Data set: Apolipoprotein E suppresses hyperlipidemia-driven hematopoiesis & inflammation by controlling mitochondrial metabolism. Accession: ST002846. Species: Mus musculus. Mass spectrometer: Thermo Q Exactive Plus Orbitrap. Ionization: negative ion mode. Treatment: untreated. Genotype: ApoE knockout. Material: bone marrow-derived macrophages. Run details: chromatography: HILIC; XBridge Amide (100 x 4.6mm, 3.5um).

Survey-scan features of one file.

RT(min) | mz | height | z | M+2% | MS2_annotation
9.22 | 198.9756 | 2.2e6 | - | - |
9.22 | 364.9790 | 1.3e6 | - | - |
9.22 | 209.0044 | 1.1e6 | - | - |
9.25 | 282.9757 | 1.5e6 | - | - |
9.25 | 291.0075 | 1.4e6 | - | - |
9.27 | 444.9852 | 2.6e6 | 1 | 34 |
9.27 | 526.9877 | 1.8e6 | 1 | 38 |
9.27 | 608.9918 | 1.4e6 | 1 | - |
9.27 | 135.0301 | 1.4e6 | - | - |
9.27 | 140.9983 | 1.3e6 | - | - |
9.27 | 141.0074 | 1.3e6 | - | - |
9.30 | 141.0095 | 2.3e6 | - | - |
9.30 | 140.8414 | 1.2e6 | - | - |
9.33 | 141.0112 | 6.0e6 | - | - |
9.33 | 140.9722 | 2.4e6 | - | - |
9.33 | 70.3401 | 1.2e6 | - | - |
9.36 | 116.9725 | 9.4e6 | - | - |
9.38 | 634.0416 | 8.3e6 | - | - |
9.38 | 798.0504 | 1.9e6 | 1 | - |
9.41 | 141.0629 | 2.4e6 | - | - |
9.41 | 141.0790 | 1.3e6 | - | - |
9.41 | 141.3624 | 1.2e6 | - | - |
9.52 | 715.0425 | 2.5e7 | 1 | - |
9.52 | 756.0463 | 3.1e6 | 2 | - |
9.52 | 70.3402 | 1.6e6 | - | - |
9.52 | 61.2273 | 1.5e6 | - | - |
9.52 | 140.9555 | 1.4e6 | - | - |
9.55 | 305.0232 | 2.3e8 | 1 | 2 |
9.55 | 387.0266 | 2.0e8 | 1 | 2 |
9.55 | 469.0297 | 1.3e8 | 1 | 3 |
9.55 | 551.0317 | 8.2e7 | 1 | 4 |
9.55 | 633.0382 | 4.5e7 | - | - |
9.55 | 797.0470 | 8.5e6 | - | - |
9.55 | 61.2282 | 3.3e6 | - | - |
9.55 | 879.0514 | 2.9e6 | - | - |
9.55 | 635.0433 | 2.3e6 | - | - |
9.57 | 224.0234 | 1.3e7 | 1 | - |
9.57 | 141.0363 | 1.8e6 | - | - |
9.57 | 140.6710 | 1.5e6 | - | - |
9.60 | 838.0508 | 1.7e6 | 1 | - |
9.60 | 797.5486 | 1.4e6 | - | - |
9.60 | 141.0770 | 1.4e6 | - | - |
9.60 | 717.0475 | 1.4e6 | - | - |
9.60 | 305.0378 | 1.4e6 | - | - |
9.63 | 141.0371 | 1.1e6 | - | - |
9.65 | 141.0112 | 5.9e6 | - | - |
9.65 | 141.3636 | 1.3e6 | - | - |
9.74 | 88.0406 | 7.2e6 | - | - |
9.74 | 567.0077 | 2.4e6 | - | - |
9.76 | 190.0156 | 1.5e6 | - | - |
9.76 | 140.6727 | 1.2e6 | - | - |
9.79 | 141.0113 | 6.1e6 | - | - |
9.79 | 252.0466 | 4.6e6 | 1 | - |
9.79 | 580.0601 | 3.2e6 | 1 | - |
9.79 | 140.9565 | 1.5e6 | - | - |
9.79 | 308.0422 | 1.5e6 | - | - |
9.79 | 744.0684 | 1.4e6 | 1 | - |
9.79 | 223.0087 | 1.4e6 | - | - |
9.79 | 368.0639 | 1.3e6 | - | - |
9.82 | 170.0436 | 2.0e7 | 1 | - |
9.82 | 88.0406 | 1.0e7 | 1 | - |
9.82 | 334.0499 | 5.8e6 | 1 | - |
9.82 | 416.0531 | 5.4e6 | 1 | - |
9.82 | 286.0603 | 5.4e6 | 1 | - |
9.82 | 498.0558 | 4.3e6 | 1 | - |
9.82 | 662.0641 | 2.4e6 | 1 | - |
9.82 | 141.0616 | 2.2e6 | - | - |
9.84 | 403.0005 | 3.1e6 | 1 | - |
9.84 | 140.9733 | 1.3e6 | - | - |
9.87 | 118.0509 | 4.5e6 | - | - |
9.87 | 485.0033 | 3.3e6 | 1 | - |
9.87 | 320.9973 | 3.0e6 | - | - |
9.87 | 649.0117 | 1.8e6 | - | - |
9.93 | 127.0013 | 2.0e6 | - | - |
9.95 | 200.0541 | 1.8e7 | 1 | - |
9.95 | 118.0510 | 7.9e6 | 1 | - |
9.95 | 282.0572 | 3.3e6 | 1 | - |
9.95 | 364.0605 | 3.2e6 | 1 | - |
9.95 | 446.0637 | 2.4e6 | - | - |
9.98 | 528.0662 | 1.8e6 | 1 | - |
9.98 | 610.0725 | 1.3e6 | - | - |
10.01 | 140.9711 | 2.3e6 | - | - |
10.06 | 141.0227 | 6.0e6 | - | - |
10.06 | 61.2282 | 2.8e6 | - | - |
10.06 | 305.0414 | 1.8e6 | - | - |
10.06 | 223.0315 | 1.6e6 | - | - |
10.09 | 141.0781 | 1.4e6 | - | - |
10.17 | 141.0244 | 2.4e6 | - | - |
10.17 | 140.9720 | 2.2e6 | - | - |
10.17 | 305.0050 | 1.6e6 | - | - |
10.17 | 308.0987 | 1.6e6 | 1 | - |
10.20 | 141.0114 | 6.0e6 | - | - |
10.25 | 140.9565 | 1.3e6 | - | - |
10.28 | 119.0350 | 5.9e6 | - | - |
10.28 | 140.6715 | 1.5e6 | - | - |
10.31 | 156.0279 | 3.0e6 | - | - |
10.31 | 74.0249 | 1.4e6 | - | - |
10.31 | 402.0375 | 1.3e6 | - | - |
10.31 | 320.0343 | 1.2e6 | - | - |
10.31 | 484.0404 | 1.1e6 | - | - |
10.36 | 116.9725 | 4.9e6 | - | - |
10.36 | 140.9974 | 1.4e6 | - | - |
10.39 | 141.0628 | 2.1e6 | - | - |
10.41 | 141.3650 | 1.2e6 | - | - |
10.44 | 127.9965 | 1.1e6 | - | - |
10.47 | 227.0650 | 4.9e7 | 1 | 1 |
10.47 | 145.0619 | 4.4e7 | 1 | 1 | C5H9N2O3-
10.47 | 309.0682 | 1.8e7 | 1 | - |
10.47 | 391.0715 | 1.6e7 | 1 | 2 |
10.47 | 473.0744 | 1.1e7 | 1 | 3 |
10.47 | 637.0832 | 5.4e6 | 1 | 4 |
10.47 | 127.0514 | 3.5e6 | 1 | - |
10.47 | 719.0877 | 3.3e6 | 1 | 5 |
10.47 | 313.1131 | 2.0e6 | - | - |
10.47 | 801.0919 | 1.6e6 | 1 | - |
10.47 | 562.1273 | 1.4e6 | - | - |
10.50 | 555.0789 | 8.0e6 | 1 | 4 |
10.50 | 316.1170 | 4.0e6 | 1 | - |
10.50 | 398.1202 | 2.3e6 | 1 | - |
10.50 | 480.1232 | 1.8e6 | 1 | - |
10.50 | 128.0354 | 1.8e6 | - | - |
10.55 | 119.0350 | 6.6e6 | - | - |
10.58 | 117.0193 | 8.1e6 | - | - | C4H5O4-
10.58 | 221.0045 | 4.1e6 | - | - |
10.58 | 131.0350 | 1.3e6 | - | - |
10.60 | 199.0225 | 2.7e6 | - | - |
10.60 | 303.0075 | 2.5e6 | 1 | - |
10.60 | 385.0110 | 1.9e6 | - | - |
10.60 | 154.0623 | 1.5e6 | - | - | C6H9N3O2 [M-H]-
10.60 | 467.0140 | 1.4e6 | - | - |
10.63 | 186.0385 | 5.4e6 | 1 | - |
10.63 | 104.0353 | 1.6e6 | - | - |
10.63 | 350.0449 | 1.3e6 | - | - |
10.69 | 60.0170 | 3.5e6 | - | - |
10.71 | 142.0203 | 3.4e7 | - | - |
10.71 | 116.9725 | 4.1e6 | - | - |
10.71 | 141.1914 | 1.5e6 | - | - |
10.74 | 223.0201 | 1.9e8 | - | - |
10.74 | 140.9723 | 2.3e6 | - | - |
10.74 | 141.3632 | 1.5e6 | - | - |
10.79 | 140.6726 | 1.1e6 | - | - |
10.82 | 141.0114 | 5.6e6 | - | - |
10.82 | 124.0016 | 1.9e6 | - | - |
10.85 | 214.0487 | 4.8e6 | 1 | - |
10.85 | 296.0519 | 2.0e6 | - | - |
10.85 | 141.0773 | 1.5e6 | - | - |
10.88 | 61.2282 | 2.7e6 | - | - |
10.88 | 305.0087 | 1.5e6 | - | - |
10.88 | 223.0109 | 1.3e6 | - | - |
10.88 | 378.0552 | 1.1e6 | - | - |
10.90 | 141.0627 | 2.2e6 | - | - |
10.93 | 140.6710 | 1.6e6 | - | - |
11.01 | 307.1149 | 1.1e6 | - | - |
11.04 | 140.9567 | 1.4e6 | - | - |
11.07 | 146.0459 | 8.6e6 | 1 | - | C5H9NO4 [M-H]-
11.07 | 250.0310 | 4.6e6 | 1 | - |
11.07 | 332.0343 | 3.2e6 | 1 | - |
11.07 | 228.0491 | 2.9e6 | 1 | - |
11.07 | 414.0376 | 2.6e6 | 1 | - |
11.07 | 578.0445 | 2.5e6 | 1 | - |
11.07 | 496.0402 | 2.5e6 | 1 | - |
11.07 | 168.0280 | 2.4e6 | - | - |
11.07 | 141.0361 | 1.6e6 | - | - |
11.09 | 141.0610 | 2.1e6 | - | - |
11.09 | 660.0487 | 1.4e6 | 1 | - |
11.09 | 141.0787 | 1.3e6 | - | - |
11.09 | 140.9982 | 1.3e6 | - | - |
11.09 | 742.0531 | 1.2e6 | 1 | - |
11.12 | 141.0117 | 5.8e6 | - | - |
11.15 | 143.0211 | 5.5e6 | - | - |
11.15 | 223.0292 | 1.1e6 | - | - |
11.18 | 141.0626 | 2.3e6 | - | - |
11.18 | 838.0509 | 1.6e6 | - | - |
11.20 | 141.0770 | 1.5e6 | - | - |
11.23 | 141.0216 | 5.0e6 | - | - |
11.23 | 61.2282 | 2.8e6 | - | - |
11.23 | 140.9727 | 2.2e6 | - | - |
11.23 | 141.1913 | 1.7e6 | - | - |
11.23 | 70.3402 | 1.4e6 | - | - |
11.23 | 387.0473 | 1.2e6 | - | - |
11.26 | 140.9554 | 1.3e6 | - | - |
11.34 | 239.0772 | 1.4e7 | 1 | - | C8H15O8-
11.34 | 179.0562 | 7.2e6 | 1 | - |
11.34 | 482.0247 | 1.9e6 | 1 | - |
11.34 | 140.6715 | 1.8e6 | - | - |
11.34 | 141.3652 | 1.1e6 | - | - |
11.34 | 564.0287 | 1.1e6 | 1 | - |
11.37 | 236.0152 | 6.4e6 | 1 | - |
11.37 | 141.0124 | 4.1e6 | - | - |
11.37 | 60.0171 | 3.9e6 | - | - |
11.37 | 318.0185 | 3.6e6 | 1 | - |
11.37 | 400.0218 | 2.4e6 | 1 | - |
11.39 | 132.0303 | 2.0e7 | 1 | 1 | C4H7NO4 [M-H]-
11.39 | 214.0334 | 4.3e6 | - | - |
11.39 | 133.0144 | 1.5e6 | - | - | Malic acid, C4H6O5 [M-H]-
11.45 | 265.0749 | 5.7e6 | 1 | 2 |
11.45 | 60.0171 | 4.0e6 | - | - |
11.45 | 301.0518 | 3.6e6 | 1 | 33 |
11.48 | 88.0406 | 2.9e6 | 1 | - |
11.48 | 308.0988 | 1.6e6 | 1 | - |
